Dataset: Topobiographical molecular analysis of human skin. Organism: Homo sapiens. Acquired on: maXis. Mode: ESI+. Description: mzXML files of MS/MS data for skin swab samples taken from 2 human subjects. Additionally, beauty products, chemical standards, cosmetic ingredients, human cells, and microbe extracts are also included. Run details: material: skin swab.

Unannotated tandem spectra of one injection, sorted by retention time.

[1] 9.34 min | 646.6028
115.1104[25.0]
117.0917[10.1]
122.1097[8.6]
173.1533[18.7]
175.1307[23.3]
175.1644[8.6]
203.1636[10.3]
253.2173[15.2]
281.2526[14.7]
282.2540[8.6]
325.2726[13.2]
337.1062[100.0]
644.5222[9.5]
644.5898[18.1]

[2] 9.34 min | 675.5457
163.0754[2.7]
173.1537[2.6]
231.1906[2.5]
283.2629[33.8]
284.2627[4.2]
309.2766[3.9]
337.1057[35.6]
338.1099[6.6]
365.1359[100.0]
366.1385[12.7]
666.9534[2.5]
672.4933[4.7]
673.5121[5.6]
673.5999[2.4]

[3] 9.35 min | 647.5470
115.1119[6.4]
117.0917[4.2]
173.1552[7.0]
231.1948[9.0]
255.2323[4.6]
337.1035[100.0]
338.1071[8.3]
466.3521[4.0]
523.3749[3.7]
644.4997[3.8]
644.5374[4.6]
644.5915[3.8]
645.5100[5.8]
645.5761[5.5]

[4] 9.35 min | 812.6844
117.0925[15.3]
173.1532[16.7]
283.2631[26.4]
337.1016[26.1]
365.1356[13.6]
499.3382[49.6]
500.3450[13.9]
802.1107[14.7]
808.6860[18.1]
809.6108[73.9]
809.6873[20.4]
810.1149[100.0]
810.6151[49.0]
811.1149[22.1]

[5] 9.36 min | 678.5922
255.2309[5.8]
283.2638[18.9]
284.2648[4.9]
337.1056[52.1]
338.1075[13.4]
365.1363[100.0]
366.1395[24.6]
367.1386[5.9]
674.9731[3.7]
675.4763[6.2]
675.9739[4.7]
676.4795[4.3]
676.6038[9.1]
678.5938[4.5]

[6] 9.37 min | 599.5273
149.1364[4.6]
157.0997[5.7]
163.1469[6.2]
196.1027[4.6]
277.1804[5.8]
278.1731[4.8]
295.1920[24.0]
296.1939[10.4]
317.1710[7.8]
365.1383[6.4]
366.1302[4.1]
411.3626[100.0]
412.3640[23.7]
413.3694[9.8]

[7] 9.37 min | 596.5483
195.1015[17.1]
201.1325[13.7]
226.1651[10.0]
259.1691[12.4]
277.1803[12.0]
279.2022[11.0]
295.1919[56.5]
296.1904[34.1]
325.2782[10.7]
338.1081[11.0]
411.3604[100.0]
412.3652[25.1]
593.5048[11.4]
594.4995[14.4]

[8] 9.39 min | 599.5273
93.0696[9.0]
95.0869[12.2]
128.9570[9.4]
261.1093[12.5]
283.2635[13.5]
291.2082[9.4]
297.2772[9.4]
325.2769[11.8]
365.1334[28.1]
411.3620[100.0]
411.4146[13.5]
412.3752[18.1]
580.4442[9.0]
597.4740[9.7]

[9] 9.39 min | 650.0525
115.1115[2.5]
141.1109[3.9]
173.1541[2.3]
177.1281[2.8]
279.2264[2.3]
337.1049[100.0]
338.1069[20.8]
339.1063[4.1]
646.5460[3.0]
647.5017[2.1]
647.5245[2.8]
648.4460[2.1]
648.5380[2.3]

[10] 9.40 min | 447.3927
134.0804[6.8]
141.1658[11.9]
149.0218[100.0]
150.0267[6.5]
167.0344[16.1]
171.0160[8.0]
205.1538[6.2]
226.9537[6.5]
242.9242[7.1]
243.9447[6.5]
249.2040[6.2]
279.1134[7.1]
365.1375[12.5]
445.3855[6.5]

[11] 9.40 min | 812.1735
115.1125[10.0]
117.0915[17.2]
173.1535[17.5]
231.1954[13.6]
283.2628[34.4]
284.2628[13.1]
365.1347[100.0]
366.1396[28.5]
367.1453[7.5]
808.6802[24.4]
809.6146[44.5]
809.6935[23.7]
810.1157[50.0]
810.6160[33.5]

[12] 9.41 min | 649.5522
109.0995[2.9]
141.1129[5.2]
255.2321[2.9]
269.2489[3.7]
309.2752[3.4]
311.3020[2.4]
337.1045[100.0]
338.1089[17.2]
339.1143[2.5]
365.1416[4.7]
646.5599[2.8]
647.4314[2.5]
647.5267[2.6]
647.6115[2.5]

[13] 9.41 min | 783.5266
99.0813[6.2]
184.0913[6.5]
191.1008[6.2]
233.1719[7.7]
311.2926[6.7]
330.2390[7.0]
337.1047[100.0]
338.1067[11.1]
339.1136[7.7]
365.1344[8.4]
469.3276[7.7]
517.3541[7.2]
780.6361[9.9]
781.5555[7.0]

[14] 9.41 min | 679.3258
231.1893[2.1]
233.1723[2.6]
234.0824[2.2]
283.2635[6.9]
284.2699[2.2]
337.1045[43.6]
338.1045[4.6]
365.1358[100.0]
366.1395[20.5]
367.1425[2.2]
676.6136[6.5]
677.4490[2.8]
677.5938[2.8]

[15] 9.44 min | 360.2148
105.0333[26.4]
106.0387[3.4]
163.0751[100.0]
164.0786[11.0]

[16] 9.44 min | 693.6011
115.1123[73.6]
173.1526[71.4]
231.1931[62.6]
255.2301[79.1]
256.2299[37.4]
381.1095[58.3]
685.0203[86.8]
685.5167[48.4]
687.9841[40.7]
690.5297[90.1]
691.0305[38.5]
691.4423[53.8]
691.5218[80.2]
691.6119[100.0]

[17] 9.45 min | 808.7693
115.1097[20.9]
117.0892[20.7]
173.1533[22.4]
175.1330[12.3]
233.1758[9.5]
281.2482[16.2]
283.2621[100.0]
284.2731[25.1]
307.2607[8.1]
308.2697[9.8]
427.2928[10.3]
485.3460[9.5]
806.5486[8.1]
806.6688[24.3]

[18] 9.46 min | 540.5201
111.0792[9.9]
135.0051[10.3]
147.1409[13.2]
175.1103[14.1]
191.1419[11.6]
193.1211[37.2]
211.1329[100.0]
212.1311[26.4]
213.1392[11.6]
221.1544[10.7]
250.2536[14.1]
504.4762[13.2]
523.4877[13.2]
538.4335[11.6]

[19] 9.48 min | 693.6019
115.1109[58.7]
117.0917[62.0]
173.1550[68.8]
175.1344[43.7]
231.1957[32.7]
243.1810[21.2]
255.2307[44.2]
283.2610[41.8]
365.1336[20.2]
685.0135[100.0]
685.5143[59.6]
686.0262[23.6]
691.5157[43.7]
692.0115[25.0]

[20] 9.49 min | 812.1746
115.1099[16.2]
117.0910[14.7]
173.1525[37.6]
175.1319[14.3]
231.1945[14.3]
282.2511[11.1]
283.2637[22.0]
284.2666[19.1]
645.4404[16.2]
808.6883[26.7]
809.6194[81.9]
810.1211[97.4]
810.6157[100.0]
812.1688[15.0]

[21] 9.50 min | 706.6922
173.1527[2.8]
227.2042[3.9]
255.2319[5.9]
283.2619[20.6]
284.2657[2.8]
309.2820[5.1]
310.2816[4.3]
365.1356[100.0]
366.1404[17.4]
703.6237[6.2]
703.9904[4.9]
704.5132[3.4]
704.6202[3.9]
704.6365[6.6]

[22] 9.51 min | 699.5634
115.1095[5.1]
173.1536[5.8]
231.1941[3.5]
309.2776[19.2]
310.2814[4.6]
687.4943[3.0]
687.9896[3.9]
695.5291[3.7]
695.9282[2.5]
696.0065[74.2]
696.5081[100.0]
697.0093[46.4]
697.5106[19.7]
698.0103[6.8]

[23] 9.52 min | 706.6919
115.1113[5.6]
227.2000[7.3]
255.2334[13.6]
267.2279[6.6]
283.2636[22.5]
284.2673[7.4]
309.2775[12.1]
310.2801[6.5]
365.1354[100.0]
366.1396[28.1]
367.1423[8.9]
702.6216[6.5]
703.6265[12.1]
704.6194[7.9]

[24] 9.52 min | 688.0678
115.1116[44.6]
117.0884[38.8]
173.1536[100.0]
231.1923[37.2]
233.1752[28.9]
272.1939[24.4]
289.2373[40.5]
298.7429[34.7]
327.7617[24.8]
684.6348[31.0]
685.0170[97.9]
685.5167[96.3]
686.0190[80.6]
686.5103[55.4]

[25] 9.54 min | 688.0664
115.1116[22.5]
117.0883[19.9]
173.1534[86.5]
231.1954[24.6]
233.1746[22.0]
269.7179[24.6]
270.2235[15.7]
272.1991[17.3]
298.7402[40.1]
301.2181[17.0]
685.0216[100.0]
685.5175[95.7]
686.0244[56.1]
686.5089[19.4]

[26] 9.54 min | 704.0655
227.2017[10.4]
243.0968[3.9]
255.2320[4.7]
283.2609[15.8]
284.2663[4.3]
309.2790[44.1]
310.2811[6.2]
311.2893[4.2]
365.1350[100.0]
366.1395[17.2]
699.9902[7.8]
700.5042[3.7]
700.5271[4.9]
700.9852[7.4]

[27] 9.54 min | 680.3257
173.1535[3.8]
269.7197[2.1]
283.2626[2.1]
289.2386[2.0]
337.1046[48.7]
338.1067[9.0]
365.1353[100.0]
366.1392[20.8]
367.1435[2.7]
677.5160[2.4]
677.5735[2.3]
677.6094[2.8]
678.5114[3.0]

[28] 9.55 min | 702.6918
115.1083[5.0]
163.0765[5.2]
173.1550[4.7]
227.2005[8.9]
283.2654[7.1]
309.2796[48.9]
310.2814[7.6]
365.1348[46.7]
698.4871[29.5]
698.9863[100.0]
699.4883[67.0]
699.9897[45.5]
700.4908[11.8]
700.8654[7.1]

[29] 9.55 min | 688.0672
115.1113[18.5]
117.0916[16.9]
173.1545[67.7]
231.1947[33.8]
269.7186[31.7]
270.2183[19.2]
272.1954[13.4]
289.2348[14.4]
298.7384[19.7]
301.2158[15.3]
685.0136[100.0]
685.5187[83.0]
686.0178[51.9]
686.5206[23.5]

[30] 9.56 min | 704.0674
115.0730[4.9]
173.1517[4.9]
227.1996[9.5]
283.2626[8.8]
309.2786[46.0]
310.2802[9.6]
365.1362[100.0]
366.1355[22.9]
699.4879[5.1]
699.9847[4.7]
700.5119[9.7]
701.5241[7.5]
702.4844[5.7]
702.5293[5.6]

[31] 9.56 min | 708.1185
227.2001[5.7]
255.2309[2.5]
283.2626[5.7]
365.1358[100.0]
366.1394[27.4]
367.1412[3.6]
704.4946[5.1]
704.9944[2.6]
705.5409[2.3]
705.6127[3.9]
705.9875[2.4]
706.0443[2.5]
706.4709[6.0]

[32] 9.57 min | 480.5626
98.0724[49.2]
112.0851[39.3]
125.1358[36.0]
130.1155[36.0]
135.1184[36.0]
141.1133[100.0]
141.1755[37.7]
165.1261[37.7]
232.1364[41.0]
239.1467[36.0]
240.1505[36.0]
243.9368[63.9]
335.3422[36.0]
463.3890[45.9]

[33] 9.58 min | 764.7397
106.0761[10.7]
231.2133[8.5]
246.1716[9.4]
273.1890[8.8]
283.2636[100.0]
284.2657[35.8]
307.2624[13.7]
311.3013[8.1]
323.2942[12.1]
469.3446[8.8]
565.4630[8.5]
738.5128[8.8]
762.5392[8.5]
762.6682[44.0]

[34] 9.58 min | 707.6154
227.1990[2.9]
283.2632[3.9]
284.2657[2.0]
309.2769[5.3]
365.1358[100.0]
366.1389[17.6]
367.1396[3.5]
703.5478[2.1]
703.9945[5.9]
704.4890[7.0]
704.6748[2.1]
705.0028[3.8]
705.4992[2.9]
705.5191[4.0]

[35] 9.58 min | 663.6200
129.9885[28.6]
141.1141[55.0]
298.7329[27.5]
309.2869[39.6]
310.2815[29.7]
311.2925[38.5]
313.2156[28.6]
334.2653[28.6]
338.2395[27.5]
426.3166[30.8]
454.3807[28.6]
660.5966[64.8]
661.4799[100.0]
661.5591[50.5]

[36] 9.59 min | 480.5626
111.0793[45.8]
112.0832[35.6]
141.1121[100.0]
177.1148[39.0]
225.2461[37.3]
256.2633[59.3]
283.1773[98.3]
284.3027[40.7]
285.1280[44.1]
326.2008[37.3]
337.1069[49.1]
380.6602[37.3]
435.3720[88.1]
466.4030[64.4]

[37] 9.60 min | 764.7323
117.0921[13.8]
121.0991[15.6]
173.1553[7.0]
175.1309[8.8]
233.1698[9.5]
281.2510[19.3]
283.2634[100.0]
284.2657[21.9]
323.2934[8.3]
494.3604[7.0]
727.6047[10.6]
761.5613[7.3]
762.5912[14.3]
762.6715[23.4]

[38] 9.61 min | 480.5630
102.0891[25.5]
133.0784[21.7]
141.1125[100.0]
142.1226[21.7]
155.1014[19.8]
157.1061[26.4]
177.1122[28.3]
183.2075[18.9]
256.2607[64.2]
267.1530[21.7]
413.0949[19.8]
435.1186[21.7]
435.3591[26.4]
465.3880[21.7]

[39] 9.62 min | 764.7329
109.1016[13.1]
193.1292[8.0]
200.9915[7.0]
233.1731[14.4]
283.2631[100.0]
284.2656[29.9]
307.2633[14.4]
308.2641[9.1]
323.2941[9.9]
437.9975[7.8]
445.2806[8.0]
747.6183[10.2]
761.5840[18.4]
762.6447[25.1]

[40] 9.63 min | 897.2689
115.1111[72.9]
117.0894[91.5]
145.1268[44.1]
157.1210[45.7]
173.1526[100.0]
174.1582[62.7]
175.1322[72.9]
232.1818[45.7]
233.1761[96.6]
411.3587[42.4]
524.3190[47.4]
556.4294[44.1]
731.5319[44.1]
893.6277[47.4]

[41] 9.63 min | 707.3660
105.0383[3.7]
173.1533[4.7]
231.1921[4.3]
281.2480[5.5]
309.2765[13.7]
310.2809[4.4]
365.1348[100.0]
366.1384[21.7]
367.1382[4.7]
703.6224[3.9]
704.5474[5.0]
704.6204[13.4]
705.4919[4.7]
705.6304[7.1]

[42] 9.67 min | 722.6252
173.1548[19.9]
283.2633[100.0]
284.2614[41.6]
307.2633[29.6]
309.2840[16.2]
381.1057[15.1]
714.0430[23.4]
714.5412[16.5]
718.6331[15.1]
719.6326[40.2]
720.2300[17.2]
720.5242[33.7]
720.6367[40.2]
721.0030[14.1]

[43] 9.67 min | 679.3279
243.1012[4.3]
255.2359[3.1]
272.2073[3.8]
283.2620[13.0]
284.2664[5.2]
337.1055[50.4]
338.1075[8.1]
365.1350[100.0]
366.1392[28.5]
368.1491[3.1]
676.6044[3.3]
677.4872[3.4]
677.5618[3.1]
677.6111[5.8]

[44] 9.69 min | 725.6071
115.1115[10.9]
159.1338[5.6]
173.1543[18.2]
175.1311[6.5]
231.1931[5.4]
284.2558[5.4]
714.0484[7.0]
721.6628[8.0]
722.5505[59.3]
722.9678[7.4]
723.0528[100.0]
723.1705[5.1]
723.5574[32.5]
724.0565[16.2]

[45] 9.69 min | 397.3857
107.0518[86.6]
129.0676[70.0]
132.0894[76.7]
133.1105[63.3]
143.0029[73.3]
145.1021[86.6]
147.1218[90.0]
158.9683[80.0]
159.1177[83.3]
165.1236[100.0]
377.3252[43.3]
395.3691[56.7]

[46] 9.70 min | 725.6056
115.1102[6.8]
117.0901[12.7]
173.1534[13.2]
175.1335[4.3]
233.1815[5.1]
337.1042[4.5]
445.3182[5.9]
714.0403[4.3]
714.5453[10.9]
715.0312[4.7]
722.5519[100.0]
723.0544[72.0]
723.5550[69.9]
724.0560[16.8]

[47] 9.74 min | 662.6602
115.1115[18.2]
227.2014[46.7]
255.2320[23.5]
256.2344[26.5]
269.2461[21.1]
283.2625[100.0]
284.2646[32.6]
309.2745[26.9]
310.2797[16.5]
356.8195[13.6]
645.5727[28.1]
646.5660[14.0]
659.5938[21.1]
660.6043[18.2]

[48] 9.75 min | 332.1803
105.0332[33.6]
106.0358[4.4]
107.0285[2.1]
149.0595[100.0]
150.0634[11.8]
155.1088[2.3]
173.1548[2.2]
187.0164[2.1]
265.1419[2.3]
270.8674[2.3]
288.1376[2.2]
295.1928[2.6]
308.9047[2.3]

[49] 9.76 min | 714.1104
115.1102[51.1]
117.0887[51.1]
159.1380[46.0]
173.1538[100.0]
231.1950[53.3]
243.1769[64.5]
269.7187[78.6]
272.1952[40.8]
289.2368[74.9]
298.7394[69.6]
327.7620[41.5]
710.5192[40.0]
711.5200[51.9]
711.5866[60.8]

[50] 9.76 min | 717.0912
173.1547[54.8]
233.1732[46.0]
272.1975[18.0]
281.2461[26.0]
283.2641[78.8]
289.2384[18.8]
291.2126[21.6]
323.2555[34.8]
327.7632[21.2]
365.7817[18.8]
714.0362[100.0]
714.5367[91.6]
715.0399[82.4]
715.5475[46.8]

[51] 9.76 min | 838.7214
115.1111[85.2]
117.0944[50.0]
157.1037[29.5]
173.1510[44.3]
227.2046[50.0]
231.1995[37.5]
269.2459[63.6]
272.2371[28.4]
309.2786[100.0]
313.1407[33.0]
337.0999[29.5]
835.6779[77.3]
835.7124[34.1]
836.5717[40.9]

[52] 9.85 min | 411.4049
91.0531[84.6]
107.0863[100.0]
123.9399[88.5]
130.0815[80.8]
195.1268[88.5]
233.0158[92.3]
243.1208[92.3]
243.9400[88.5]
275.2661[80.8]
329.3181[84.6]
335.2331[76.9]
351.1444[84.6]
363.2973[88.5]
364.3131[96.1]

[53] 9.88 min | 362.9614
105.0317[26.8]
105.0547[13.4]
133.0830[14.1]
135.0514[14.8]
158.9655[46.5]
163.0751[100.0]
164.0782[51.4]
164.1159[14.1]
165.0791[27.5]
185.9791[16.2]
226.9549[21.8]
243.1008[13.4]
298.1490[14.8]
312.2368[19.7]

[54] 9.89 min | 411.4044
121.1009[57.5]
129.0653[65.0]
149.0939[60.0]
161.0937[60.0]
163.1164[50.0]
191.1750[57.5]
213.0544[60.0]
216.9465[55.0]
225.1615[50.0]
227.0660[52.5]
275.2709[100.0]
289.9426[52.5]
296.9590[60.0]
343.2201[52.5]

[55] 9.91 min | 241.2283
89.9371[84.6]
95.0849[80.8]
106.0351[76.9]
160.9473[80.8]
188.9574[84.6]
197.9837[80.8]
198.9417[92.3]
207.1492[80.8]
220.9092[88.4]
230.0840[80.8]
230.1715[80.8]
232.9247[84.6]
235.9722[100.0]
237.1435[100.0]

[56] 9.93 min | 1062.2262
91.0550[6.0]
105.0710[7.1]
112.0888[25.1]
141.1133[100.0]
145.1029[11.5]
160.9909[6.0]
247.1335[6.3]
264.0744[5.8]
275.9699[5.5]
332.1277[6.8]
560.9085[5.8]
771.3500[6.3]
1011.0781[5.8]
1030.9703[6.5]
